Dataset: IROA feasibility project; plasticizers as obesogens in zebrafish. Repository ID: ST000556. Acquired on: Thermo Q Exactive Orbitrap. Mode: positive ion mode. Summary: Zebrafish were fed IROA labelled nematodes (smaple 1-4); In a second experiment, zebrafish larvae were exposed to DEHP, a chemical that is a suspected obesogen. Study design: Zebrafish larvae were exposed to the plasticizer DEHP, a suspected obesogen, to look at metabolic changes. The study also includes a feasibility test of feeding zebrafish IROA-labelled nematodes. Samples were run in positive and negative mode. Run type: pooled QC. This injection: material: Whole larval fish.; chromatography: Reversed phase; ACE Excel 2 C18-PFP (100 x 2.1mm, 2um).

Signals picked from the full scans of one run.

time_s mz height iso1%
578 135.554 2.3e5 -
578 295.151 1.4e5 15
578 147.062 6.7e5 -
578 173.117 6.7e5 9
578 195.099 5.8e5 10
578 137.096 3.0e5 10
579 242.130 3.5e5 13
579 464.191 5.9e5 28
580 97.065 1.9e5 -
581 88.023 5.1e5 -
581 331.105 1.4e5 -
581 292.212 9.9e5 16
581 79.018 9.6e5 -
581 155.578 4.6e5 33
581 326.127 3.3e5 -
581 171.553 3.1e5 13
581 161.081 1.4e6 8
581 537.261 8.1e5 -
581 211.133 6.4e5 12
581 115.075 4.9e5 -
581 291.118 3.1e5 16
581 97.065 1.9e5 -
581 531.247 6.0e5 24
581 278.195 5.4e5 18
581 285.111 5.1e5 12
581 341.091 1.6e5 -
581 113.036 1.4e5 -
581 276.181 1.3e5 -
582 84.064 3.2e5 -
582 538.267 2.5e5 -
582 152.059 2.3e5 -
582 161.064 3.0e5 -
582 223.133 2.7e5 15
582 108.536 1.6e5 -
582 174.569 1.4e5 -
582 295.150 1.6e5 12
582 189.112 8.3e5 14
582 125.096 6.7e5 9
583 111.541 3.9e5 -
583 255.157 2.0e5 10
